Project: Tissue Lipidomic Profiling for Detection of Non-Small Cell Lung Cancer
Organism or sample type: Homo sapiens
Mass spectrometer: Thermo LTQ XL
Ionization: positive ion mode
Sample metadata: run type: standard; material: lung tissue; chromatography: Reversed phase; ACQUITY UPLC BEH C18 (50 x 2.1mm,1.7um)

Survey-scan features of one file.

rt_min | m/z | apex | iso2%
10.15 | 295.2267 | 1.0e5 | -
10.15 | 693.6141 | 1.0e5 | -
10.15 | 449.1177 | 7.9e4 | -
10.17 | 658.9129 | 1.1e5 | -
10.17 | 309.0192 | 9.4e4 | -
10.19 | 173.0808 | 1.2e5 | -
10.19 | 237.1526 | 9.6e4 | -
10.19 | 256.2997 | 8.3e4 | -
10.19 | 188.1281 | 8.2e4 | -
10.21 | 100.0762 | 1.2e5 | -
10.21 | 195.1380 | 1.1e5 | -
10.21 | 163.1117 | 8.9e4 | -
10.21 | 222.0198 | 8.2e4 | -
10.23 | 502.4959 | 1.5e5 | -
10.23 | 538.5672 | 1.5e5 | -
10.23 | 162.0705 | 1.1e5 | -
10.25 | 636.5328 | 9.2e4 | -
10.27 | 382.3315 | 1.2e5 | -
10.27 | 409.3114 | 1.1e5 | -
10.27 | 383.3310 | 1.0e5 | -
10.27 | 121.1269 | 9.6e4 | -
10.27 | 146.0812 | 9.4e4 | -
10.27 | 161.0822 | 9.3e4 | -
10.29 | 599.5803 | 1.4e5 | -
10.29 | 448.3033 | 1.3e5 | -
10.29 | 429.3404 | 1.1e5 | -
10.29 | 327.2013 | 1.0e5 | -
10.29 | 110.0604 | 9.7e4 | -
10.29 | 350.2302 | 9.2e4 | -
10.31 | 166.0975 | 2.2e5 | -
10.31 | 250.0798 | 1.0e5 | -
10.31 | 111.0921 | 8.5e4 | -
10.33 | 285.3345 | 9.4e4 | -
10.33 | 292.1276 | 8.6e4 | -
10.33 | 138.0662 | 8.2e4 | -
10.35 | 180.0867 | 1.3e5 | -
10.35 | 322.2953 | 1.2e5 | -
10.35 | 166.0863 | 1.1e5 | -
10.35 | 328.2847 | 1.0e5 | -
10.37 | 155.0815 | 9.4e4 | -
